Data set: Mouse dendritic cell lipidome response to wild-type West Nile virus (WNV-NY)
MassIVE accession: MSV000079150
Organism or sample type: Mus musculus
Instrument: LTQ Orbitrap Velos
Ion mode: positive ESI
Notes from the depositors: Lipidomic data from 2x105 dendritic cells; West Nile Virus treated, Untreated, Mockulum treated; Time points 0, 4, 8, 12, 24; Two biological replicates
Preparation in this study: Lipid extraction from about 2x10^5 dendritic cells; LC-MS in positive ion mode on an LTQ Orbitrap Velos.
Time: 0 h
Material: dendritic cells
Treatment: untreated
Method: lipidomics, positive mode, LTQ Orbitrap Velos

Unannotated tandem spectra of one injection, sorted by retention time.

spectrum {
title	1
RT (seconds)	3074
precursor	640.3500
#m/z|RelativeIntensity
584.2598|1000
583.2522|269
528.1940|139
434.1607|501
433.1584|350
388.2000|386
387.1982|191
332.1396|123
331.1332|193
133.0868|130
}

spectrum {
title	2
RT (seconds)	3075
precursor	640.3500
#m/z|RelativeIntensity
623.3982|1000
622.6453|104
584.3192|359
583.3298|84
577.6776|42
449.5483|68
434.1740|144
433.1332|106
388.2629|37
249.1481|37
}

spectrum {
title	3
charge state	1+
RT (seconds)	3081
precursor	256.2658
#m/z|RelativeIntensity
239.1725|655
238.2042|1000
220.2052|153
214.1323|268
196.1806|302
186.1059|228
185.0209|100
181.1793|217
180.0587|197
111.0844|104
}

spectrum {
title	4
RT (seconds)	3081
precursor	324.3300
#m/z|RelativeIntensity
306.6854|29
275.3343|42
272.1055|36
271.2827|1000
269.3327|27
254.2033|27
253.2120|164
251.3105|76
163.1909|28
159.1501|29
}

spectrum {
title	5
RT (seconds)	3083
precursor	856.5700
#m/z|RelativeIntensity
838.7168|837
801.5411|483
798.4293|1000
796.3929|414
742.6097|373
562.5944|483
532.9199|409
424.6645|360
341.3074|442
291.0202|406
}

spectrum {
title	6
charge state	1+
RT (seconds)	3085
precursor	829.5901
#m/z|RelativeIntensity
812.6973|179
811.7179|145
801.6443|72
784.5253|91
773.5530|72
643.4837|76
616.5183|63
610.3408|64
219.9690|54
219.1070|1000
}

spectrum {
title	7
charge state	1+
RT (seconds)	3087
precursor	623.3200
#m/z|RelativeIntensity
623.3223|1000
435.1633|107
434.1607|213
433.1577|119
378.0980|23
377.0942|20
295.1121|15
244.9994|25
148.1214|21
147.1180|34
}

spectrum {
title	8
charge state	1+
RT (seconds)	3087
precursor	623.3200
#m/z|RelativeIntensity
623.3151|1000
567.2720|363
566.2769|223
511.2009|158
510.2315|177
435.1563|162
434.1687|638
433.1808|436
417.1685|197
378.1068|74
}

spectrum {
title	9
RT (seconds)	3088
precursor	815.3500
#m/z|RelativeIntensity
334.1791|43
233.1556|103
219.1763|237
195.0378|1000
184.0749|156
116.9691|218
}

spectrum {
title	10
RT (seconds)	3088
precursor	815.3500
#m/z|RelativeIntensity
798.5450|175
797.8485|81
780.6180|275
770.5784|273
552.4409|90
233.1021|113
219.1452|705
203.1447|40
194.9613|1000
184.0274|49
}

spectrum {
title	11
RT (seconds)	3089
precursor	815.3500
#m/z|RelativeIntensity
798.6036|180
797.7645|39
796.9110|45
780.5669|249
770.5682|210
552.4125|62
233.1187|102
219.1368|631
195.0021|1000
184.0394|63
}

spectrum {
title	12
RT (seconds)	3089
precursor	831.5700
#m/z|RelativeIntensity
628.3402|32
572.2798|81
516.2176|99
460.1536|163
325.3238|386
231.1761|1000
220.1785|31
219.1760|645
184.0750|51
}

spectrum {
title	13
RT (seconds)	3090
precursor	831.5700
#m/z|RelativeIntensity
796.3226|261
775.4968|393
740.3439|117
702.4519|35
684.3395|45
628.3997|46
572.2318|70
516.3241|58
231.0913|1000
219.1003|478
}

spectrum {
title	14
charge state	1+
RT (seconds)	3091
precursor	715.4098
#m/z|RelativeIntensity
715.4109|1000
659.3470|232
603.2849|552
547.2216|86
}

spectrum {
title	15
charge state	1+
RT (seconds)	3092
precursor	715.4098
#m/z|RelativeIntensity
660.1324|36
659.3479|1000
603.3130|119
}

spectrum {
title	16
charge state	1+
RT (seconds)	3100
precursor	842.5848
#m/z|RelativeIntensity
825.5057|510
787.3538|677
786.5281|518
785.5789|398
582.6549|1000
540.2910|468
399.3412|431
379.9619|466
291.0240|525
233.0567|471
}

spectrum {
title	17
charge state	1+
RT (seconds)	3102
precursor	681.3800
#m/z|RelativeIntensity
672.8577|92
663.6603|60
663.0365|47
646.1561|44
645.2486|30
627.0146|36
622.3873|1000
621.4177|169
566.3423|36
415.4124|37
}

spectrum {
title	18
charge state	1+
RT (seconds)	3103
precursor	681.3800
#m/z|RelativeIntensity
664.6389|47
663.5634|61
646.4236|39
627.0566|33
623.1885|38
622.3393|1000
621.2030|127
544.2377|30
475.3420|47
397.2329|42
}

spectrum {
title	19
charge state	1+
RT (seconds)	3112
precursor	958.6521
#m/z|RelativeIntensity
958.6565|1000
941.7399|163
940.8522|179
873.6998|116
790.1842|136
782.3551|105
773.5238|138
688.7189|124
621.2916|320
586.7909|120
}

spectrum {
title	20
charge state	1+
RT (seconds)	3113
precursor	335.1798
#m/z|RelativeIntensity
317.3603|61
281.2078|86
279.1190|1000
277.1914|87
271.2085|448
243.1702|547
223.0049|255
215.1680|88
213.1960|97
205.0220|67
}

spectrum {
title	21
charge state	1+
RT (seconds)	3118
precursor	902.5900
#m/z|RelativeIntensity
885.8358|421
884.7924|573
846.6490|232
840.5906|259
816.5476|278
621.4529|952
603.7366|1000
601.7665|280
542.3229|394
474.8087|388
}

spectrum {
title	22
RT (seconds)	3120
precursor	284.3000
#m/z|RelativeIntensity
267.2507|1000
266.2614|298
249.8918|43
249.2705|545
247.2954|91
228.9758|800
200.2212|49
143.1313|42
128.1230|64
102.1388|61
}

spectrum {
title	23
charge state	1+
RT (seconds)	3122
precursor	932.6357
#m/z|RelativeIntensity
915.5585|1000
914.5039|322
897.4823|286
879.6208|186
876.5914|273
714.4302|243
691.3680|182
621.4559|876
363.2286|232
247.1725|343
}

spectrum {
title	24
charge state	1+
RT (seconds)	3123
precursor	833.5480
#m/z|RelativeIntensity
770.5159|1000
760.5171|58
742.4153|34
714.4823|158
704.4381|117
658.5503|54
648.2228|110
592.2849|88
552.3262|82
219.1577|69
}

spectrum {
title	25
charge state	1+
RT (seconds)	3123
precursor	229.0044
#m/z|RelativeIntensity
210.9490|243
199.0095|55
165.0136|434
163.0292|20
146.9903|1000
99.0331|33
83.0700|44
}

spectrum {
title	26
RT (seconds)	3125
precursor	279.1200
#m/z|RelativeIntensity
262.2000|60
261.2060|155
225.1456|55
223.0336|1000
221.0719|44
215.1251|536
205.0560|185
193.0302|71
187.1125|101
159.0244|51
}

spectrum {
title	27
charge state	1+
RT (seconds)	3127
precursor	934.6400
#m/z|RelativeIntensity
917.7832|145
916.6271|162
912.8528|246
899.6532|209
728.5698|107
675.6816|248
663.8629|119
661.6353|246
655.3471|1000
621.3551|112
}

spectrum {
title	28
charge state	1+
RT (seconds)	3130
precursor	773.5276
#m/z|RelativeIntensity
773.5211|200
554.3547|58
553.3420|31
336.1841|52
335.1821|63
334.1756|37
219.1762|62
185.0787|114
184.0747|1000
125.0014|35
}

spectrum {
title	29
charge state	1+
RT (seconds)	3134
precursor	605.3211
#m/z|RelativeIntensity
605.3266|836
549.2770|649
493.1961|224
399.1495|783
335.1777|1000
297.0674|135
279.0627|504
271.1830|378
241.0567|106
225.0232|129
}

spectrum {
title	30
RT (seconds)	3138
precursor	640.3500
#m/z|RelativeIntensity
623.3340|1000
622.7144|116
621.6472|36
584.2844|313
583.3453|68
582.6672|44
434.1544|224
433.1732|173
388.2697|60
387.2527|52
}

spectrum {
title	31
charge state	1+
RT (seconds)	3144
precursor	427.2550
#m/z|RelativeIntensity
427.2550|1000
347.1557|56
297.0668|60
281.0716|117
279.0925|104
265.0765|145
229.0034|149
213.0083|65
210.9928|69
197.0133|68
}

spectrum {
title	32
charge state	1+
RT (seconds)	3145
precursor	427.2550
#m/z|RelativeIntensity
347.0933|64
345.0726|61
329.0962|1000
277.0057|65
263.0748|109
260.9949|938
247.0161|898
195.0078|77
178.9552|632
164.9511|61
}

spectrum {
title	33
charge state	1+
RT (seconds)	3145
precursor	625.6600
#m/z|RelativeIntensity
513.2018|513
512.2013|470
437.1694|712
436.1652|793
435.1624|309
313.3319|1000
312.3267|404
273.2151|403
272.2116|526
117.0110|418
}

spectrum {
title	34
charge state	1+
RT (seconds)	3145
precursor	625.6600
#m/z|RelativeIntensity
608.4355|37
569.3330|168
568.3526|62
513.2772|40
419.1617|65
418.1886|45
339.2579|37
314.3305|558
313.3346|1000
312.3315|510
}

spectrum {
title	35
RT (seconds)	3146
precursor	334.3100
#m/z|RelativeIntensity
334.3122|1000
283.1464|66
272.8782|30
223.0538|51
192.0017|33
179.2249|37
178.9931|38
110.0612|73
}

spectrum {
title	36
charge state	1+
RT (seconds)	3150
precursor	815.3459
#m/z|RelativeIntensity
770.5192|38
552.3506|41
219.1760|67
195.0378|1000
185.0785|40
184.0749|478
116.9690|291
}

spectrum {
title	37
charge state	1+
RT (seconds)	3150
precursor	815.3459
#m/z|RelativeIntensity
798.5551|124
797.6445|40
770.5635|100
759.5719|21
597.5100|31
596.4526|38
552.3428|82
219.1307|48
194.9735|1000
183.9702|104
}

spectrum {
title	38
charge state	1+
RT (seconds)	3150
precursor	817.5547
#m/z|RelativeIntensity
235.1713|846
219.1761|1000
217.1604|825
203.1446|33
184.0749|62
163.1131|163
161.0976|49
}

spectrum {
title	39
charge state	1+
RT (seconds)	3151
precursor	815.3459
#m/z|RelativeIntensity
798.6501|91
797.6715|51
796.8751|28
780.3698|22
770.6646|136
630.5774|30
552.4719|53
219.1281|40
194.9973|1000
184.0416|108
}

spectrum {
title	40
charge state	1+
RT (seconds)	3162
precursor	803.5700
#m/z|RelativeIntensity
703.0557|54
599.5786|67
477.7502|70
389.2822|67
239.7257|55
221.1828|181
220.1794|793
219.1759|1000
200.1529|55
184.0748|158
}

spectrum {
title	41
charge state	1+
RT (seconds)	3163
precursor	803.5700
#m/z|RelativeIntensity
786.3301|658
784.6615|54
768.5580|40
730.3995|194
729.3085|47
221.1021|197
220.1295|844
219.1069|1000
204.1431|47
203.0506|82
}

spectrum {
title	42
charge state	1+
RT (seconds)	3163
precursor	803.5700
#m/z|RelativeIntensity
786.5173|438
785.8125|140
784.8145|45
730.3541|118
729.3783|61
562.3383|30
221.1026|172
220.1426|659
219.1100|1000
203.1111|61
}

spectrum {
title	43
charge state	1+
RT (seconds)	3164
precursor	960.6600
#m/z|RelativeIntensity
943.7286|193
942.8185|64
904.8293|72
661.6823|121
647.7598|72
623.3675|535
622.4773|491
621.4316|1000
341.2854|88
340.3560|940
}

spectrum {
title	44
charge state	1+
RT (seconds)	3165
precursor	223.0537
#m/z|RelativeIntensity
207.0750|41
205.8524|40
205.0910|1000
195.1434|37
177.1226|103
165.0424|89
159.0994|259
157.0821|42
143.0500|340
141.0132|229
}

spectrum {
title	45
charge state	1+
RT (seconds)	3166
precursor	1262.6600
#m/z|RelativeIntensity
1064.2006|239
1057.6270|381
1013.4767|75
952.0596|327
951.4503|1000
925.7031|197
877.8533|82
715.6028|99
640.5370|82
639.3856|81
}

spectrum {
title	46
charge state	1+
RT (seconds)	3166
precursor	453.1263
#m/z|RelativeIntensity
453.1277|425
397.0643|393
297.1283|63
279.1174|95
241.0649|323
224.0575|34
223.0543|1000
175.0173|60
159.0822|76
143.0870|42
}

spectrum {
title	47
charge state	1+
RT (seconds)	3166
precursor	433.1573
#m/z|RelativeIntensity
377.6895|46
377.0603|1000
321.0073|230
279.1108|190
244.9732|96
223.0371|68
215.1040|59
}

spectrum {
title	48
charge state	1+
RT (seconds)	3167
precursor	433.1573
#m/z|RelativeIntensity
433.1587|221
377.6808|48
377.0646|1000
321.0163|231
279.0828|183
244.9872|95
223.0244|63
215.1136|64
}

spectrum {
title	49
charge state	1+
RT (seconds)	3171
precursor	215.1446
#m/z|RelativeIntensity
197.1871|125
187.1709|109
173.1304|66
159.0141|1000
157.1321|40
71.0872|23
}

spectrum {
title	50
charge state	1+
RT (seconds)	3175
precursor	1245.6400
#m/z|RelativeIntensity
939.2659|145
935.3623|1000
647.3931|131
625.9574|242
625.2595|542
624.4193|590
623.7479|498
623.0796|813
622.2183|929
308.2770|281
}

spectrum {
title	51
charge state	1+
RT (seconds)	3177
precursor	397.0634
#m/z|RelativeIntensity
379.2334|20
325.2781|21
303.0301|20
241.0102|133
239.0086|41
223.0160|1000
205.0032|29
159.0182|43
}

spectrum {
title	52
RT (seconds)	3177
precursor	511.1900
#m/z|RelativeIntensity
511.1954|1000
455.1324|289
454.1298|222
453.1261|34
281.1225|48
280.1201|82
279.1170|55
225.0593|75
224.0571|176
223.0537|195
}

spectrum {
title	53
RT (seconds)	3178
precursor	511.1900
#m/z|RelativeIntensity
455.0645|201
454.1415|1000
453.2605|210
398.0895|47
397.0918|23
280.1220|71
279.1201|47
224.0432|70
223.0441|95
}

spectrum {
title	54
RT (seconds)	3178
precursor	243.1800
#m/z|RelativeIntensity
239.1019|77
226.1859|249
225.1291|410
193.1925|79
189.1305|91
187.1965|1000
173.1529|66
130.8910|207
}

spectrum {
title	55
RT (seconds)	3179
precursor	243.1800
#m/z|RelativeIntensity
228.2807|145
227.1738|152
225.1714|686
215.2242|236
187.2250|1000
169.2012|116
161.0347|100
159.2079|242
145.1876|275
143.0076|147
}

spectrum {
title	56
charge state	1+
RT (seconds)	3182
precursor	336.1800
#m/z|RelativeIntensity
283.1315|99
282.1763|71
280.0686|1000
279.0853|666
278.1930|184
277.1279|119
272.1664|329
244.1609|614
224.0127|198
222.9926|259
}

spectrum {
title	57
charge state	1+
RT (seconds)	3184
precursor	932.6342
#m/z|RelativeIntensity
915.2684|454
872.3131|121
754.5730|124
746.3971|294
621.4161|1000
593.2845|123
516.7072|137
419.3860|184
391.1133|172
386.2960|182
}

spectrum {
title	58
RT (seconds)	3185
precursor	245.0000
#m/z|RelativeIntensity
226.9255|70
189.1255|266
177.1907|77
165.0042|97
164.0974|58
163.0785|1000
161.1642|162
151.0186|193
147.0010|587
133.0879|206
}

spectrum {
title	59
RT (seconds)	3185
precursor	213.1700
#m/z|RelativeIntensity
198.1416|406
157.1024|1000
}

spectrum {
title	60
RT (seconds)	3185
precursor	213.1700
#m/z|RelativeIntensity
195.1990|423
193.1913|60
181.1981|261
171.0403|89
167.1122|114
163.1003|89
157.1465|1000
142.1319|59
139.0733|98
97.0496|97
}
